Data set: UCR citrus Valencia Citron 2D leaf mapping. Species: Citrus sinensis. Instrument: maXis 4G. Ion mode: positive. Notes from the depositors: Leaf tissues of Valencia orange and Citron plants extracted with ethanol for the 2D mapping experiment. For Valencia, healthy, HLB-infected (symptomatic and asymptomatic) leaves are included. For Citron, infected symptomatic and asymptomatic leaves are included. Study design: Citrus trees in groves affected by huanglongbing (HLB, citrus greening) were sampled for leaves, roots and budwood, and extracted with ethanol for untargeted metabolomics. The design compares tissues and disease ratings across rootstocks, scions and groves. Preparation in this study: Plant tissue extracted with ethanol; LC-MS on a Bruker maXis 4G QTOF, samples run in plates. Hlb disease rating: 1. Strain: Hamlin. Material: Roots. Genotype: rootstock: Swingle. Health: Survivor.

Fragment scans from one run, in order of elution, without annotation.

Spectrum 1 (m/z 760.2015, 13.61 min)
176.0574(8),
207.0295(31),
223.0635(43),
224.0523(10),
225.0430(52),
227.0420(10),
266.9975(11),
281.0544(22),
283.0248(12),
285.0089(31),
286.0127(20),
297.0815(19),
299.0625(100),
300.0258(8),
300.0555(30),
301.0625(12),
303.0217(11),
306.8903(7),
313.7345(7),
355.0706(96),
356.0721(9),
357.0697(11),
359.0295(29),
371.1009(43),
372.1031(11),
373.0904(19),
390.7702(7),
429.0855(16),
430.0794(8),
445.1145(13),
507.6672(8),
595.4897(8),
757.4101(10),
757.5560(7),
757.9990(10),
760.2004(98)

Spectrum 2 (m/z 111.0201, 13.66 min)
79.0039(17),
82.9386(4),
88.0063(39),
93.0416(5),
97.0102(100),
97.9986(6),
106.0149(50),
107.0108(7),
109.0185(32),
111.0201(25)

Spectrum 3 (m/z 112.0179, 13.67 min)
78.9992(11),
88.0040(100),
89.0020(49),
92.0116(11),
97.0096(68),
98.0077(55),
99.0046(12),
100.0147(35),
102.9585(16),
106.0138(50),
107.0147(45),
109.0203(29),
110.0163(18),
110.0474(8),
112.0174(11)

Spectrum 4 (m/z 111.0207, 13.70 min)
88.0059(46),
89.0027(15),
97.0120(100),
98.0088(48),
100.0138(19),
100.9630(7),
102.9580(16),
106.0159(87),
107.0132(29),
109.0168(12),
111.0210(33)

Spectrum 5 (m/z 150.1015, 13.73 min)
80.9467(22),
82.9441(16),
107.0559(6),
108.0559(4),
110.0851(6),
124.0789(6),
133.0760(7),
133.9279(9),
150.1001(100)

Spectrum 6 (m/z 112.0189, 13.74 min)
78.9986(9),
88.0039(29),
89.0023(36),
97.0092(100),
97.8684(12),
98.0086(64),
100.0120(14),
105.9888(6),
106.0139(82),
107.0128(49),
109.0184(53),
110.0176(15),
112.0202(19)

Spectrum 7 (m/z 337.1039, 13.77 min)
125.1326(2),
179.0914(2),
188.9058(2),
190.9059(2),
209.0074(1),
220.0676(1),
293.1105(1),
295.3160(2),
295.8996(2),
296.0419(2),
297.3400(2),
334.9630(2),
335.1056(2),
335.1970(4),
335.2851(2),
335.3125(2),
337.1024(100)

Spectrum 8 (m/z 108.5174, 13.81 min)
107.9704(47),
107.9976(41),
108.0609(35),
108.0788(100)

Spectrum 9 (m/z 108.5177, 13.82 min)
93.8965(100),
106.0125(100)

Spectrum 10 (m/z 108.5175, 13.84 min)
100.5127(100),
108.5181(100)

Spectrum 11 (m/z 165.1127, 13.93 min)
82.0638(7),
84.0568(9),
85.0568(8),
106.9497(8),
107.0634(11),
107.9644(6),
119.9642(7),
120.0795(6),
123.0578(6),
123.0712(12),
124.0877(39),
129.9727(7),
137.9811(7),
148.0657(8),
148.0847(5),
149.0231(5),
149.0850(6),
165.1112(100)

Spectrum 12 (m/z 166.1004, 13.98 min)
93.0698(14),
97.0796(28),
106.8986(17),
108.0677(30),
122.0923(32),
123.0690(22),
124.0876(27),
125.0845(100),
126.0872(31),
133.9776(19),
148.8905(39),
150.0680(16)

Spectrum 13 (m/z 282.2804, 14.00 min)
80.9471(9),
82.9435(8),
90.9761(26),
97.1041(14),
110.0699(13),
135.0820(11),
151.1182(12),
152.1477(9),
170.0301(9),
198.1022(5),
198.1821(15),
206.0899(7),
210.1318(12),
216.9174(37),
220.8650(29),
226.1154(13),
233.8964(9),
238.8820(8),
240.2720(24),
240.9602(7),
241.8927(7),
243.1282(15),
251.7687(10),
254.2157(9),
261.9003(16),
279.9035(19),
280.2565(10),
282.2763(100)

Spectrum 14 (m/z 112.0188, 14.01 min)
88.0036(25),
91.0088(11),
96.0695(6),
97.0095(100),
98.0079(11),
100.0204(16),
105.9945(5),
106.0160(52),
106.1132(6),
107.0122(21),
109.0201(7),
110.0191(23)

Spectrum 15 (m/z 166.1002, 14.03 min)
80.9488(13),
83.0586(8),
84.0430(11),
120.9867(15),
121.0739(9),
123.0888(7),
124.0850(54),
125.0852(11),
148.0871(7),
149.0798(5),
150.0649(7),
166.0989(100)

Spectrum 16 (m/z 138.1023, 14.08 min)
80.9518(5),
116.9730(9),
138.1005(100)

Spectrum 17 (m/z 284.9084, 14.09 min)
80.9492(21),
82.9444(7),
90.9745(19),
116.0716(8),
116.9548(11),
117.9487(11),
148.0425(12),
148.9321(8),
158.9649(21),
186.1989(20),
194.8717(8),
202.8655(7),
210.8875(7),
212.8820(9),
215.8695(7),
216.9223(100),
217.0742(18),
217.9296(10),
218.9175(21),
220.8738(8),
226.8934(8),
228.8910(12),
230.8801(9),
231.1464(9),
241.0607(9),
241.2635(11),
243.8860(21),
249.2585(8),
256.8883(11),
259.8912(11),
261.8952(17),
278.9487(9),
279.9049(36),
281.9077(9),
283.2152(10),
283.2900(34)

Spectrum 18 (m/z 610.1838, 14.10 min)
80.9479(17),
87.0447(9),
90.9764(11),
167.0555(16),
168.0611(10),
171.0404(12),
239.0600(10),
239.0930(21),
267.0038(13),
270.9764(15),
279.2771(9),
281.0512(17),
281.2973(12),
285.0052(22),
289.2456(9),
293.0978(9),
299.0596(36),
300.0744(11),
301.0623(14),
306.9116(9),
310.8864(9),
327.3418(12),
337.1042(20),
355.0663(58),
356.0703(42),
357.0701(12),
373.0835(13),
415.0222(10),
417.0519(13),
419.9901(20),
440.0800(10),
440.9467(9),
460.0095(12),
550.8016(14),
588.4075(9),
610.1826(100)

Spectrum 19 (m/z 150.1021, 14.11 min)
80.9484(42),
82.9453(9),
90.0644(13),
110.0549(5),
116.9532(10),
132.0551(11),
133.0778(26),
150.0985(100)

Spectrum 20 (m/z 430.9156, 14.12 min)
90.9766(38),
104.9849(8),
148.9815(9),
158.9659(20),
175.0299(6),
184.8945(9),
185.8921(11),
208.2023(6),
226.9514(100),
227.9031(9),
239.1126(9),
252.8762(6),
263.9985(7),
264.9236(9),
284.8173(9),
288.1074(10),
291.1139(12),
292.0262(7),
294.9806(9),
311.2957(7),
313.0628(8),
314.0851(8),
318.7965(8),
320.8635(12),
341.1660(10),
355.3449(6),
361.0395(10),
362.9181(13),
362.9297(12),
382.8518(9),
415.2561(6),
428.3101(10),
428.7323(8),
429.1579(12),
429.3317(7)

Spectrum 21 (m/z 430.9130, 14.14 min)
90.9775(21),
158.9650(19),
183.1175(5),
188.9077(4),
194.9996(9),
216.9272(4),
226.9513(100),
228.0326(5),
235.1303(4),
260.0991(5),
260.9380(4),
261.1341(5),
267.0802(6),
280.1283(10),
296.0155(4),
296.0924(5),
349.1248(5),
362.9265(5),
363.9307(5),
372.3869(5),
405.0623(4),
415.0193(4),
428.2494(7),
429.2396(13),
429.2859(11),
429.3222(5)

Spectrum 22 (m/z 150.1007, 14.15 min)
80.9476(36),
108.0565(18),
108.8944(5),
109.0770(10),
122.0947(9),
135.0668(18),
150.1026(100)

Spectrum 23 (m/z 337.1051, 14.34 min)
80.9479(8),
107.9681(3),
111.1174(6),
137.1331(6),
168.9654(6),
184.8885(5),
188.9084(4),
198.0978(5),
252.8775(5),
258.1030(8),
269.9281(5),
278.9857(5),
296.3328(4),
297.0679(7),
317.1153(5),
335.3063(3),
337.1035(100)

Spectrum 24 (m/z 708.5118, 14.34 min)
146.0111(6),
172.9918(6),
216.9246(8),
226.9519(12),
267.1755(7),
307.9019(6),
323.1816(6),
327.0779(14),
383.1385(16),
401.9938(6),
404.9183(12),
429.7574(6),
430.7795(6),
436.8629(7),
439.2028(73),
440.2044(18),
453.2966(7),
495.2630(72),
496.2723(23),
551.3292(28),
552.3359(26),
553.4407(7),
573.7961(6),
579.7270(7),
607.3888(54),
608.3961(19),
663.4548(60),
664.4585(13),
665.4658(10),
686.1247(8),
705.3682(9),
705.8060(18),
706.1443(33),
706.4808(14),
706.5984(6),
708.5146(100)

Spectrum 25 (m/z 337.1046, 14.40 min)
90.9773(4),
97.1018(4),
158.9615(3),
184.8901(3),
190.9023(3),
195.2123(4),
200.9772(4),
201.0138(3),
201.0492(2),
201.0816(6),
202.9034(3),
218.9209(2),
255.1245(4),
294.1912(3),
303.1598(5),
303.2992(3),
312.9040(4),
321.3200(3),
332.6847(3),
335.0980(3),
335.2192(8),
337.1048(100)

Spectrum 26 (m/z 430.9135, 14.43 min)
90.9759(20),
91.0649(4),
158.9634(28),
165.0742(6),
168.0353(6),
206.8941(5),
224.1137(5),
226.2877(7),
226.9520(100),
230.9415(6),
249.9815(4),
294.1303(4),
294.9411(8),
295.9370(6),
305.0406(5),
311.2979(4),
322.9761(4),
362.0085(5),
362.8976(5),
362.9254(15),
364.9269(6),
365.0193(6),
365.1041(4),
365.2313(5),
372.8053(6),
386.8685(4),
389.1928(4),
416.1713(4),
428.2331(5),
428.2955(9),
429.2666(6)

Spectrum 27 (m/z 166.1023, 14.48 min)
83.0553(9),
107.0575(17),
110.0796(8),
119.9595(5),
122.0822(12),
123.0887(20),
124.0593(14),
124.0858(45),
125.0817(39),
125.1099(9),
148.0863(20),
149.0828(6),
166.1038(100)

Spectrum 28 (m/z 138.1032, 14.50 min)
96.0703(5),
97.0743(9),
111.0677(6),
118.9616(5),
122.0722(5),
138.1008(100)

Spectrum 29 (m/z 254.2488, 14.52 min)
97.1015(32),
125.1343(12),
135.0815(11),
138.1391(7),
139.1503(8),
171.1674(5),
172.0902(11),
172.1879(20),
183.0811(9),
184.8901(43),
195.1733(7),
202.9019(7),
212.2341(32),
217.1772(11),
228.0830(12),
241.1858(8),
254.2525(100)

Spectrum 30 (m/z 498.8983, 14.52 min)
90.9756(25),
91.9821(6),
158.9622(13),
166.9260(5),
184.8931(13),
200.9476(5),
203.1232(5),
226.8978(5),
226.9515(100),
282.8199(6),
294.9392(9),
296.8166(6),
320.8651(5),
362.9262(14),
406.7585(6),
430.9207(11),
434.8945(4),
483.3591(5),
496.5075(6),
496.5822(7)

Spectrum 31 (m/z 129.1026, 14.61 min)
87.0922(31),
129.1038(100)

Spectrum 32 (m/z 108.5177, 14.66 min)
86.9638(7),
87.0039(23),
88.0055(12),
96.0133(7),
97.0105(28),
98.0134(100),
100.0131(9),
105.0142(18),
106.0171(35)

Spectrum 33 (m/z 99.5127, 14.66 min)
88.0042(24),
97.0097(100),
98.0083(8)

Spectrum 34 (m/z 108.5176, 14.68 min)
87.0043(76),
87.9899(6),
89.0045(5),
89.9510(8),
93.9574(4),
96.0101(100),
97.9722(6),
98.0137(94),
98.1312(5),
99.9467(8),
104.0168(5),
105.0135(14),
106.0124(6),
106.9069(5)

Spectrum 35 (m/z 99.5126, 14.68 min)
78.9993(6),
87.0049(10),
88.0041(42),
96.0093(14),
97.0096(100),
98.0078(25)

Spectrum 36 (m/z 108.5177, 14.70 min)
77.9997(14),
86.0066(4),
87.0050(100),
95.0305(5),
96.0108(98),
97.0069(13),
97.9538(5),
98.0137(30),
99.9480(9),
105.0156(19),
107.0166(12)

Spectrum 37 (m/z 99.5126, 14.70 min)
74.9403(6),
87.0052(34),
88.0033(34),
89.0018(9),
90.9485(6),
96.0099(35),
97.0104(100),
98.0077(15)

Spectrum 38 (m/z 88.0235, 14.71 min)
77.0033(64),
78.0001(94),
85.9936(100),
86.0251(100)

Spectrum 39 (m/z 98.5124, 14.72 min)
74.9365(4),
77.0140(4),
78.0016(11),
78.9980(6),
87.0035(60),
88.0028(5),
90.0093(4),
90.9477(6),
96.0091(100),
96.9881(4),
97.0111(36)

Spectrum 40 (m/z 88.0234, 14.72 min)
74.9374(27),
77.9954(52),
86.0065(100)
